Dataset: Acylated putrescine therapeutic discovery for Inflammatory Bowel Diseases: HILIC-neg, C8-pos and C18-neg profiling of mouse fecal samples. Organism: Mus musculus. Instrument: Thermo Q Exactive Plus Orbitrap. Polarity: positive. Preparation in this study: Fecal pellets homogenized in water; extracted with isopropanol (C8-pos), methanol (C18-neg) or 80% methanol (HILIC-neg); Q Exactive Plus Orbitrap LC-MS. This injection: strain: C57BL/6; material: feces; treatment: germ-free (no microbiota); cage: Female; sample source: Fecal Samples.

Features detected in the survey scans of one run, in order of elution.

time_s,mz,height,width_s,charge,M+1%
627,584.468,6.7e5,5,1,22
627,688.659,3.1e5,5,1,42
627,872.711,2.4e5,5,1,66
628,567.491,7.0e5,6,1,48
628,583.465,1.3e6,5,-,-
628,835.601,5.0e5,4,1,59
628,666.676,3.7e5,4,1,45
628,828.687,5.4e5,3,1,61
629,817.612,3.1e5,4,1,53
629,686.643,4.1e5,4,1,47
629,664.661,1.1e6,4,1,48
631,886.751,2.1e5,5,1,70
631,612.594,2.3e5,5,1,48
632,700.659,3.1e5,7,1,43
632,678.676,2.6e5,5,1,49
634,914.782,2.6e5,7,1,61
634,919.737,4.7e5,6,1,56
634,865.690,2.7e5,4,1,66
635,705.616,2.2e5,4,1,55
635,869.725,2.4e5,5,1,71
636,550.556,2.1e5,5,-,-
636,581.528,2.7e5,4,1,43
636,638.588,2.1e5,3,1,57
636,829.707,2.1e5,4,1,68
636,717.599,2.4e5,6,1,49
637,576.572,3.2e5,4,1,47
637,712.645,3.6e5,7,1,55
638,702.674,4.5e5,5,1,44
638,680.692,5.4e5,5,1,48
638,754.650,2.7e5,3,1,49
638,850.671,2.3e5,4,1,61
639,841.611,7.5e5,4,1,59
639,836.656,5.7e5,4,1,64
639,759.605,2.4e5,4,1,53
639,857.585,2.2e5,4,1,54
639,831.665,2.1e5,4,1,64
639,832.241,9.2e5,4,1,77
641,678.676,1.3e6,4,1,48
641,700.658,6.3e5,4,1,46
641,727.623,2.6e5,3,1,54
642,896.742,2.4e5,5,1,34
642,890.782,2.7e5,4,1,67
642,895.737,4.0e5,5,-,-
642,738.661,2.3e5,6,1,49
644,917.722,3.0e5,4,1,65
644,551.425,4.2e5,40,-,-
645,912.766,4.0e5,4,1,59
645,639.629,4.2e5,4,1,54
646,661.611,8.4e5,4,1,45
646,279.232,2.1e5,20,1,20
646,826.672,5.8e5,3,1,57
646,833.585,4.8e5,3,1,58
650,687.627,7.1e5,5,-,-
650,665.645,3.2e5,4,1,54
650,397.383,2.7e5,7,-,-
650,682.672,2.1e5,5,1,67
651,783.649,3.3e5,4,1,32
651,715.600,3.0e5,5,1,68
651,787.602,4.5e5,4,1,60
651,782.645,5.7e5,4,-,-
652,449.154,5.3e5,100,-,-
652,771.606,2.6e5,4,-,-
653,688.639,8.1e5,5,1,57
653,766.651,2.6e5,4,1,64
653,693.595,2.5e5,4,-,-
653,893.721,2.5e5,4,-,-
653,888.766,2.3e5,4,1,71
654,840.742,2.6e5,5,1,58
655,713.642,2.4e5,4,1,53
656,361.327,7.2e5,126,-,-
658,789.595,2.7e5,3,1,62
658,773.621,9.7e5,3,1,56
658,745.633,8.6e5,3,1,50
658,754.693,2.5e5,3,-,-
659,768.666,8.8e5,3,1,61
661,914.782,2.1e5,5,-,-
661,425.305,2.1e5,5,-,-
661,840.603,3.4e5,5,-,-
661,836.655,1.2e6,5,1,65
661,850.671,2.9e5,6,1,58
661,853.682,5.7e5,4,-,-
661,854.681,5.1e5,4,1,46
661,857.584,3.5e5,6,1,65
661,467.316,2.4e5,3,1,31
662,399.251,2.4e5,17,-,-
662,645.488,2.1e5,3,1,45
663,897.695,1.1e6,4,1,61
663,913.669,2.5e5,4,1,67
663,324.894,2.2e5,248,-,-
664,766.693,2.8e5,5,1,55
666,754.693,2.1e5,6,-,-
666,882.735,4.2e5,4,1,65
667,887.690,4.3e5,4,1,66
668,409.383,4.0e5,6,1,37
668,792.709,3.0e5,5,1,54
668,689.643,7.3e5,4,1,58
668,711.606,4.5e5,5,1,53
668,667.660,4.5e5,4,1,47
668,797.666,2.3e5,5,1,49
669,741.617,2.4e5,5,1,67
671,282.204,2.6e5,28,-,-
671,376.297,2.4e5,25,-,-
671,693.677,2.4e5,4,1,45
671,868.740,8.0e5,4,1,63
671,873.696,6.2e5,4,1,64
671,278.246,3.7e5,120,-,-
671,906.261,6.7e5,3,1,88
671,715.658,4.6e5,4,1,55
673,330.337,6.7e5,66,-,-
674,823.680,3.3e5,4,1,66
674,818.724,4.9e5,4,1,59
677,829.709,2.1e5,4,1,66
677,458.348,2.2e5,61,-,-
678,773.664,7.3e5,5,-,-
678,856.740,2.2e5,3,-,-
678,687.606,2.3e5,4,1,68
679,769.712,7.8e5,6,1,31
679,774.667,3.9e5,5,1,29
679,858.756,2.4e5,4,-,-
679,849.695,1.0e6,4,1,63
680,882.756,2.1e5,4,1,62
681,847.658,2.6e5,3,-,-
681,842.703,2.3e5,4,-,-
682,799.679,3.7e5,4,1,55
682,502.374,2.3e5,52,-,-
683,720.666,2.5e5,3,1,51
683,706.650,1.3e6,4,1,51
683,711.606,6.7e5,3,1,65
683,794.724,6.3e5,5,1,63
684,891.685,1.1e6,4,1,61
684,409.383,6.4e5,5,1,36
684,708.663,2.6e5,6,-,-
684,884.771,1.2e6,4,1,65
685,771.606,1.1e6,3,1,64
685,787.580,2.1e5,3,1,58
685,780.667,3.3e5,4,1,59
686,782.724,6.8e5,5,1,56
686,787.680,3.1e5,4,1,51
686,825.696,1.3e6,3,1,56
687,304.285,4.8e5,270,-,-
687,834.756,3.0e5,3,1,61
688,858.756,5.5e5,4,1,65
688,784.733,3.7e5,5,1,58
688,228.933,3.7e5,199,-,-
688,920.770,3.1e5,6,-,-
688,695.691,2.9e5,3,-,-
688,717.673,2.4e5,4,1,46
688,599.503,2.3e5,4,1,39
689,897.848,2.4e5,3,-,-
689,937.797,2.3e5,4,-,-
689,879.744,3.0e5,3,1,72
689,921.774,2.3e5,5,-,-
689,317.325,2.9e5,233,-,-
689,546.401,2.1e5,35,-,-
689,963.696,2.1e5,3,-,-
689,938.795,3.4e5,4,1,60
690,332.316,2.3e5,224,-,-
690,257.267,5.5e5,351,-,-
692,714.619,2.6e5,4,-,-
692,681.558,2.2e5,3,1,60
693,664.604,5.4e5,4,1,53
693,379.336,2.2e5,3,-,-
693,860.771,7.3e5,4,1,62
693,867.684,4.5e5,4,1,61
693,696.665,4.3e5,3,1,57
693,676.603,3.8e5,3,1,53
693,884.772,6.0e5,3,1,50
693,369.352,3.5e5,4,1,27
693,669.559,3.0e5,3,1,50
694,889.726,2.1e5,3,1,73
695,817.670,2.4e5,3,1,50
696,810.755,5.8e5,3,1,55
696,834.756,3.3e5,4,1,59
696,786.748,2.2e5,3,1,64
697,855.746,2.2e5,4,-,-
697,939.696,2.1e5,3,1,79
698,709.669,9.2e5,3,1,23
698,863.693,8.7e5,4,1,69
698,844.711,2.6e5,3,-,-
698,894.736,6.0e5,3,1,70
698,722.681,2.2e5,3,1,63
698,887.682,3.7e5,3,-,-
699,713.621,4.9e5,3,1,49
699,842.703,1.2e6,4,1,58
699,381.352,3.7e5,5,-,-
699,431.352,2.8e5,5,1,38
699,846.652,2.5e5,3,-,-
699,863.632,2.4e5,2,1,45
699,690.619,1.1e6,3,1,52
699,825.676,9.8e5,4,1,64
699,678.619,8.6e5,7,1,58
699,980.279,6.0e5,4,-,-
699,695.575,5.4e5,3,1,54
699,982.279,5.0e5,4,1,63
699,683.574,4.7e5,6,1,53
699,856.718,2.6e5,4,1,66
700,827.712,1.3e6,3,1,58
700,704.635,5.9e5,4,1,51
700,981.280,5.3e5,4,-,-
700,836.771,4.4e5,4,1,62
701,922.786,4.2e5,5,-,-
701,860.771,6.4e5,4,1,65
701,834.828,2.5e5,4,1,79
701,230.248,2.3e5,205,-,-
702,882.765,2.5e5,3,-,-
702,420.332,2.1e5,210,-,-
702,316.321,1.3e6,327,-,-
702,940.809,3.1e5,3,1,47
703,923.789,2.9e5,5,-,-
703,383.367,2.5e5,4,-,-
703,881.761,2.2e5,3,-,-
704,811.759,5.9e5,5,1,30
705,815.710,2.8e5,6,1,60
705,869.701,1.1e6,4,1,59
705,810.755,1.1e6,5,-,-
705,575.504,2.1e5,3,1,37
705,634.650,2.3e5,3,1,57
706,887.791,6.9e5,4,-,-
706,924.802,6.3e5,6,1,67
706,891.743,3.2e5,4,1,64
708,929.758,3.2e5,4,1,60
708,687.549,3.1e5,2,1,48
708,680.635,9.7e5,3,-,-
709,681.638,4.8e5,4,1,44
710,327.008,2.9e5,284,-,-
710,890.809,1.1e6,4,-,-
710,704.634,2.6e5,5,-,-
710,836.771,3.7e5,5,1,59
711,882.753,6.8e5,4,-,-
711,891.814,2.4e5,4,-,-
711,897.720,4.8e5,5,1,31
712,718.651,2.9e5,4,1,52
713,845.701,7.1e5,3,1,62
713,397.384,6.4e5,4,1,35
713,551.504,3.1e5,3,1,46
713,675.608,2.8e5,4,1,53
713,713.564,2.7e5,4,1,46
715,862.787,6.8e5,4,1,55
715,710.681,2.6e5,5,-,-
716,923.735,5.0e5,4,-,-
716,862.857,3.0e5,4,-,-
717,720.666,7.9e5,4,1,52
717,289.293,7.7e5,288,-,-
719,695.654,6.2e5,4,1,28
719,372.348,2.1e5,260,-,-
719,871.716,8.1e5,4,1,62
719,577.519,2.1e5,3,1,32
720,888.803,7.4e5,5,1,64
720,701.564,3.1e5,5,-,-
720,931.773,8.9e5,4,1,59
720,893.759,2.6e5,4,-,-
721,647.575,2.9e5,4,-,-
722,718.651,2.9e5,4,1,52
722,723.606,2.7e5,3,1,42
723,817.709,2.1e5,3,-,-
724,843.743,2.4e5,5,1,66
724,898.735,7.0e5,4,-,-
724,839.790,4.2e5,6,1,31
725,899.736,2.9e5,4,1,37
725,897.732,1.3e6,5,-,-
725,668.635,1.1e6,4,1,56
726,673.590,8.7e5,4,1,52
728,768.724,8.0e5,6,1,51
729,734.682,5.9e5,4,1,64
729,865.806,2.3e5,5,-,-
730,923.747,8.0e5,5,1,61
730,1055.299,4.9e5,4,1,88
730,1054.298,3.8e5,4,-,-
730,715.579,8.1e5,5,1,53
730,385.383,2.4e5,5,1,36
730,677.624,2.3e5,5,1,51
730,761.576,2.2e5,5,-,-
731,910.783,3.1e5,5,1,25
731,687.606,1.2e6,5,1,49
731,227.184,3.4e5,331,-,-
731,665.624,2.4e5,4,1,50
731,710.672,3.9e5,6,-,-
732,912.688,2.9e5,6,1,78
733,661.590,3.0e5,4,1,66
733,656.635,2.2e5,3,-,-
734,874.735,2.1e5,5,-,-
734,948.782,2.1e5,4,1,51
734,866.818,8.1e5,4,1,67
735,873.732,3.8e5,5,-,-
735,713.622,5.8e5,6,1,57
735,933.790,1.0e6,4,1,65
735,942.850,2.2e5,4,1,69
736,895.774,2.2e5,4,-,-
739,831.724,1.3e6,5,1,62
739,853.705,9.7e5,5,1,58
739,431.353,7.1e5,4,1,30
739,892.834,6.7e5,4,1,67
739,842.776,2.7e5,4,-,-
740,899.748,4.5e5,4,1,73
743,679.639,4.2e5,4,1,52
743,717.595,3.7e5,5,1,51
744,710.682,7.5e5,5,1,63
744,675.606,1.3e6,5,-,-
744,670.651,7.9e5,4,1,46
744,399.400,5.1e5,4,1,36
744,684.666,3.0e5,4,1,42
745,676.609,6.7e5,5,-,-
745,848.750,2.4e5,3,1,61
746,352.321,4.6e5,359,-,-
746,918.849,4.4e5,4,1,76
746,424.402,4.1e5,9,1,18
746,925.763,3.3e5,4,1,68
747,423.399,1.2e6,10,-,-
748,727.637,4.0e5,5,1,55
748,722.682,2.9e5,5,-,-
750,398.387,1.2e6,5,1,16
751,930.850,1.1e6,5,1,64
751,689.622,2.3e5,5,-,-
751,935.805,6.7e5,5,1,63
755,885.789,7.0e5,5,1,65
758,961.821,2.2e5,5,1,60
758,956.866,3.2e5,5,1,72
758,677.622,2.5e5,5,1,52
760,920.861,5.7e5,5,1,66
760,925.815,2.9e5,4,1,76
761,906.850,9.0e5,4,1,61
761,911.806,5.3e5,4,1,67
763,704.641,2.8e5,5,-,-
764,703.638,5.4e5,5,-,-
764,698.683,3.2e5,4,1,67
768,932.866,4.2e5,5,1,64
768,937.821,3.2e5,5,1,59
769,922.875,6.0e5,4,1,74
769,927.830,4.2e5,4,1,68
771,397.383,2.6e5,6,1,36
771,329.005,2.9e5,312,-,-
773,296.921,3.0e5,251,-,-
773,353.267,3.7e5,123,-,-
774,958.881,2.5e5,6,1,70
775,408.309,7.2e5,137,1,26
779,908.865,2.3e5,7,1,74
782,381.298,3.0e5,120,-,-
782,409.383,2.1e5,9,1,31
783,278.246,4.3e5,121,-,-
783,244.191,8.0e5,348,-,-
792,238.068,6.1e5,133,-,-
794,370.388,4.9e5,136,-,-
796,296.220,1.3e6,145,-,-
796,361.327,7.7e5,122,-,-
796,306.277,7.0e5,121,-,-
798,252.046,2.9e5,112,-,-
800,270.243,2.5e5,193,-,-
802,988.922,7.4e5,5,1,68
802,993.878,5.2e5,5,1,79
805,243.215,9.0e5,197,-,-
806,504.893,2.1e5,71,-,-
807,326.931,3.8e5,103,-,-
807,376.298,2.6e5,103,-,-
808,315.337,2.6e5,132,1,26
808,244.264,2.2e5,262,-,-
808,316.053,2.2e5,132,-,-
809,258.207,8.0e5,352,-,-
810,417.369,4.9e5,299,-,-
810,418.880,4.8e5,104,-,-
811,409.383,3.2e5,7,1,37
812,332.948,3.0e5,126,-,-
812,232.928,2.6e5,93,-,-
812,394.919,2.3e5,82,-,-
812,990.938,8.5e5,5,1,78
813,995.893,6.2e5,5,1,77
815,350.893,7.8e5,114,-,-
815,297.223,2.3e5,126,-,-
816,220.935,8.0e5,142,1,4
816,246.944,5.1e5,123,-,-
817,280.189,3.0e5,131,-,-
817,264.961,3.0e5,125,-,-
818,258.944,2.9e5,105,-,-
818,330.069,2.8e5,118,1,15
818,480.851,2.5e5,84,-,-
819,298.042,7.0e5,140,-,-
819,344.876,3.9e5,87,-,-
819,412.863,3.6e5,84,-,-
820,288.922,1.1e6,141,-,-
820,442.923,2.7e5,91,-,-
820,366.030,3.5e5,146,-,-
820,294.920,2.3e5,69,-,-
823,356.910,2.2e5,117,-,-
825,222.995,5.5e5,99,-,-
849,409.383,3.6e5,11,1,30
849,266.173,4.2e5,141,1,14
858,1056.984,9.8e5,6,1,80
861,1061.940,2.5e5,9,1,80
864,344.876,2.2e5,6,-,-
865,228.933,4.7e5,7,1,5
865,282.905,4.3e5,7,-,-
865,296.921,2.8e5,9,-,-
865,350.893,2.1e5,7,-,-
